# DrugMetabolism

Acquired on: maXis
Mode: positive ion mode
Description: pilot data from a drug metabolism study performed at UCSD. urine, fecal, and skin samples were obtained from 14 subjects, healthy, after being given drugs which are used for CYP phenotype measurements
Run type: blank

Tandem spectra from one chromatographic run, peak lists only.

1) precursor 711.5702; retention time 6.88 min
# mass	I [%]
87.041	6
99.078	6
115.071	6
117.089	19
159.143	7
173.107	7
175.132	13
233.174	7
264.182	6
273.177	6
365.142	8
366.145	8
486.361	6
679.456	12
707.159	7
708.495	6
708.573	8
708.669	8
709.466	7
709.576	6
709.626	10
711.576	100

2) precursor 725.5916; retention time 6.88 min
# mass	I [%]
89.055	5
108.080	7
117.088	5
118.093	7
157.111	5
207.154	5
227.097	6
233.173	5
241.229	8
345.068	5
386.729	5
439.206	13
495.266	15
551.323	7
552.325	8
607.386	14
608.400	12
663.454	45
664.454	39
665.467	8
685.439	18
725.592	100

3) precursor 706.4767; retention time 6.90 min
# mass	I [%]
81.029	3
108.083	6
115.073	5
137.103	5
175.129	10
233.171	7
255.243	3
262.196	4
283.263	8
325.210	4
337.112	4
351.230	6
356.213	4
365.138	27
366.144	6
389.219	4
390.784	4
554.388	4
621.424	7
678.361	5
704.491	4
706.482	100

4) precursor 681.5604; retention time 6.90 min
# mass	I [%]
87.039	27
99.074	11
101.092	7
108.083	38
115.073	18
117.086	33
137.100	7
146.108	7
166.126	26
175.132	19
233.178	13
262.193	10
291.227	19
337.105	67
338.036	7
338.107	10
365.137	100
366.140	21
367.824	11
654.105	7
663.440	7
681.563	65

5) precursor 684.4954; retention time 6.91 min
# mass	I [%]
87.038	18
99.077	23
101.095	10
108.083	45
115.070	13
117.088	57
118.089	14
137.103	29
157.122	20
166.127	18
175.132	96
195.148	8
204.154	18
233.173	24
262.196	11
291.216	27
367.143	12
425.312	10
523.386	8
681.482	8
681.565	100
682.563	38

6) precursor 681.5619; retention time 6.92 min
# mass	I [%]
99.077	21
108.081	20
115.075	14
117.088	29
137.104	27
166.127	20
175.134	56
195.148	9
203.137	10
231.152	10
233.177	34
262.198	8
291.220	11
337.108	45
338.104	11
365.138	88
366.148	9
465.346	8
483.346	8
541.401	10
600.451	10
681.565	100

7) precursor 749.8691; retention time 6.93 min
# mass	I [%]
108.078	81
115.072	51
117.086	55
155.108	38
175.132	77
176.134	35
195.144	78
197.111	53
215.145	55
233.175	86
247.040	44
273.144	37
283.259	60
302.213	100
309.280	71
318.218	47
393.770	44
423.820	46
438.241	36
445.336	44
489.200	35
663.466	35

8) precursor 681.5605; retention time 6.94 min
# mass	I [%]
87.039	14
99.076	17
108.081	21
115.071	20
117.090	36
137.105	19
157.119	13
166.126	24
173.112	7
175.132	57
176.131	7
204.152	10
224.168	11
233.174	28
291.219	8
337.105	35
338.108	11
349.255	10
365.136	100
366.134	14
483.351	8
681.565	96

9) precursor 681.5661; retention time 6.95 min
# mass	I [%]
87.040	5
99.079	9
101.092	5
108.082	14
115.072	19
117.088	31
118.092	7
137.102	15
158.142	5
166.128	15
175.132	28
233.175	23
291.222	7
310.278	5
337.110	35
339.109	5
365.137	80
366.139	12
626.382	5
657.464	5
679.445	5
681.561	100

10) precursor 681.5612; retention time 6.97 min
# mass	I [%]
87.039	8
99.075	8
101.094	8
108.083	23
115.073	9
117.088	19
137.104	18
157.127	11
166.125	9
173.113	8
175.131	35
233.175	19
291.217	8
337.103	18
338.112	8
365.137	78
366.138	26
457.204	7
513.259	13
625.382	21
626.379	7
681.568	100

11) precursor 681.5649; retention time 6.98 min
# mass	I [%]
87.041	7
99.074	7
108.083	23
115.072	22
117.089	22
137.104	10
166.126	15
175.131	29
204.154	11
233.177	13
291.216	7
337.105	32
338.107	10
365.137	73
366.141	15
513.258	12
514.265	8
569.320	15
570.330	7
625.384	35
626.387	11
681.566	100

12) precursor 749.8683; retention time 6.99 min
# mass	I [%]
108.080	43
166.126	45
175.129	72
177.139	53
206.138	50
233.181	68
234.835	55
244.160	42
273.187	43
276.207	42
291.208	70
301.196	53
309.281	77
317.899	100
321.081	43
375.943	60
427.804	43
437.244	48
487.349	68
550.326	50
625.380	80
682.272	50

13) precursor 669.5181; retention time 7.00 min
# mass	I [%]
179.004	11
220.117	7
258.922	6
283.262	15
325.161	6
339.229	28
340.250	9
355.143	10
391.316	6
416.215	8
468.375	6
499.227	9
507.415	22
508.412	12
569.266	7
601.881	6
607.391	17
608.423	9
635.249	7
653.449	7
667.548	55
669.526	100

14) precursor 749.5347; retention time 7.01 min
# mass	I [%]
108.083	56
117.089	100
137.100	65
139.012	41
157.130	35
173.116	58
175.135	69
195.147	62
215.144	52
217.182	35
233.174	74
253.848	36
254.179	39
261.210	39
273.190	37
293.221	41
303.133	40
384.191	39
645.220	36
679.459	54
746.656	47
747.573	59

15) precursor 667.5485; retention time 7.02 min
# mass	I [%]
83.012	9
195.018	12
211.090	8
241.112	10
255.017	9
293.202	10
312.295	9
339.224	26
365.140	16
371.089	9
381.300	8
427.119	9
507.418	21
608.393	18
608.453	9
609.401	11
645.581	13
664.466	28
664.552	8
665.533	9
665.581	9
667.547	100

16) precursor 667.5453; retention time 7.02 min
# mass	I [%]
166.124	5
191.187	4
312.298	4
329.161	4
339.227	8
340.231	6
440.214	6
495.269	5
496.269	11
507.418	18
508.416	4
528.807	6
552.336	7
553.324	10
607.381	5
608.396	8
608.431	5
650.486	5
664.452	7
665.467	6
665.547	6
667.548	100

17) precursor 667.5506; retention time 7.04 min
# mass	I [%]
166.127	14
195.993	11
204.183	10
207.125	10
211.006	12
250.262	9
255.136	10
283.259	13
293.216	12
311.302	10
339.231	27
391.305	10
439.192	17
496.271	23
507.409	36
552.334	15
558.118	11
608.394	24
664.458	28
664.561	11
665.447	13
667.547	100

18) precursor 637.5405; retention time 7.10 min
# mass	I [%]
123.075	6
181.086	9
237.115	5
281.066	8
298.130	5
299.153	7
303.248	8
311.292	7
313.277	5
315.180	6
323.148	5
365.084	10
385.204	5
401.218	5
407.294	7
461.513	5
616.958	6
619.624	6
620.595	5
628.019	9
635.611	8
637.536	100

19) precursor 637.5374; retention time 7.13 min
# mass	I [%]
109.073	4
109.088	4
117.095	4
123.115	4
137.053	4
153.087	4
181.085	4
217.102	5
231.139	4
250.073	4
251.091	4
281.128	5
283.270	7
311.303	5
323.188	4
341.092	4
365.135	4
381.249	4
477.280	5
538.213	5
635.399	5
637.537	100

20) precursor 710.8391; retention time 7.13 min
# mass	I [%]
74.927	11
87.039	19
115.073	14
117.090	14
157.119	11
173.115	10
175.132	31
215.160	12
233.192	13
361.252	11
365.134	39
366.130	15
503.286	11
503.345	12
505.369	16
514.348	12
583.407	13
586.436	11
706.820	12
707.152	15
707.574	100
708.585	65

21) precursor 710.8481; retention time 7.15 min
# mass	I [%]
87.040	23
108.083	37
117.088	43
137.105	33
173.116	17
175.130	48
176.134	14
186.123	26
224.174	20
234.180	22
235.173	16
253.851	16
255.156	13
292.882	15
337.238	17
365.133	99
366.144	17
563.372	17
707.572	100
708.496	23
708.581	68
709.326	17

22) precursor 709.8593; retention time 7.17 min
# mass	I [%]
108.085	25
115.073	16
117.089	23
138.115	14
157.107	13
159.128	9
166.125	19
175.132	35
196.155	13
233.174	26
235.162	22
235.188	11
259.845	10
291.221	15
292.312	12
293.711	19
312.236	10
365.135	100
366.136	17
707.161	10
707.503	13
707.586	73

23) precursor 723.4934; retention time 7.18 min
# mass	I [%]
87.037	9
108.084	9
117.085	16
166.130	9
216.147	10
232.115	12
247.047	9
249.067	9
285.181	9
327.097	10
390.257	9
440.223	9
495.265	24
551.324	25
552.330	14
607.395	23
608.393	9
663.456	100
664.452	31
665.465	14
685.438	30
686.440	11

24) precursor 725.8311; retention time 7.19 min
# mass	I [%]
137.107	17
153.088	13
177.966	14
224.169	24
233.161	17
342.240	12
364.249	10
409.269	13
495.266	16
505.335	10
551.331	19
551.392	14
552.329	20
607.389	38
608.395	25
609.393	15
663.452	97
664.459	68
685.446	27
715.173	10
723.107	13
725.830	100

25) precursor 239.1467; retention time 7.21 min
# mass	I [%]
87.040	7
89.055	85
95.081	7
133.084	100
134.087	19
135.041	6
141.086	7
151.095	9
163.072	24
164.078	7
177.100	11
177.125	8
178.090	9
181.073	9
193.122	17
194.981	9
195.125	14
203.139	7
212.841	7
213.059	8
221.140	15
239.148	88

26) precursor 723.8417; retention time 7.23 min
# mass	I [%]
117.088	23
175.096	9
175.133	20
261.129	9
330.166	9
349.271	9
389.250	9
409.269	12
439.208	8
495.262	29
551.324	22
552.335	8
599.471	10
607.402	56
608.407	9
608.528	9
663.454	100
664.458	31
665.456	15
671.015	9
679.450	8
686.428	10

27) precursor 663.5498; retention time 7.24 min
# mass	I [%]
117.088	9
169.090	9
227.018	9
283.264	10
359.031	9
366.156	11
408.381	9
415.264	9
439.198	20
495.262	25
496.283	25
496.328	15
497.337	10
532.970	13
551.331	38
552.337	12
560.296	14
597.150	10
607.393	47
608.407	14
609.382	11
663.556	100

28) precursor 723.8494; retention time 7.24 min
# mass	I [%]
155.071	11
157.123	11
203.101	11
262.705	12
291.162	10
306.211	10
330.944	12
383.143	18
389.249	11
395.889	13
495.266	16
496.260	16
551.333	20
552.327	14
607.394	47
608.382	23
655.373	11
663.452	100
664.461	36
665.472	19
685.442	17
721.478	16

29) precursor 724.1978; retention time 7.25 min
# mass	I [%]
99.078	18
101.094	17
115.077	10
117.089	13
175.133	16
233.180	13
305.875	12
320.248	11
365.131	11
409.298	10
439.194	16
467.313	11
495.256	9
496.274	11
531.404	9
551.323	21
607.386	29
608.422	12
663.452	100
664.456	74
685.432	12
686.451	10

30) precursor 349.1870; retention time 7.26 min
# mass	I [%]
99.113	5
134.969	5
165.041	5
185.003	5
187.147	4
225.223	4
241.131	4
253.911	5
263.995	4
285.908	6
289.165	5
290.984	6
313.035	4
315.177	5
325.258	6
332.102	8
332.339	4
347.170	14
347.213	3
349.184	100

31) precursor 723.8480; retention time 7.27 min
# mass	I [%]
117.085	10
175.132	23
213.774	11
291.212	19
327.097	12
358.219	10
495.272	15
525.847	13
551.335	20
554.866	10
587.872	10
607.386	23
608.393	17
663.448	100
664.454	44
665.460	20
685.424	12
685.451	13
686.444	10
721.143	10
721.496	10
721.603	12

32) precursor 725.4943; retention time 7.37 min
# mass	I [%]
99.076	8
247.829	15
252.162	8
267.176	8
271.166	10
274.203	8
302.208	12
307.106	11
439.209	9
440.206	12
447.288	14
495.268	37
505.330	11
524.301	8
548.762	8
551.337	9
607.362	8
608.399	11
663.443	19
664.460	9
679.453	8
725.499	100

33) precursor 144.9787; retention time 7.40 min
# mass	I [%]
121.963	100
122.968	4
123.960	3
131.958	25
144.980	23

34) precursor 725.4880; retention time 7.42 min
# mass	I [%]
166.122	16
175.134	13
186.123	9
201.109	5
219.098	6
249.095	5
251.155	5
383.264	5
405.049	5
426.778	6
445.293	5
495.267	9
530.108	5
542.429	8
583.396	5
608.463	5
685.443	13
697.541	5
718.503	10
718.844	5
723.834	5
725.495	100

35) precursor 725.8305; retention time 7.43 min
# mass	I [%]
108.082	5
117.090	12
137.004	5
175.130	6
214.118	5
267.172	5
273.179	6
320.240	5
322.040	5
331.735	6
337.100	7
380.256	6
385.176	5
389.255	6
439.203	5
485.680	5
551.319	5
563.399	6
587.524	5
685.439	8
723.615	5
725.830	100

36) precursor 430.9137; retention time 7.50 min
# mass	I [%]
90.972	22
158.962	21
166.010	6
192.998	6
220.930	6
226.950	100
240.840	4
240.910	10
244.046	5
252.899	5
296.866	4
297.975	4
303.164	6
306.136	5
328.085	5
329.066	4
348.063	5
358.815	6
362.816	5
372.010	4
386.862	4
414.958	5

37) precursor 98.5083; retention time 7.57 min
# mass	I [%]
77.992	21
86.999	80
88.001	5
89.002	5
90.943	27
96.005	100

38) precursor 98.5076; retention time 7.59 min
# mass	I [%]
77.994	8
86.003	7
87.000	100
88.997	8
89.933	5
90.944	12
95.007	5
96.005	30
97.004	24
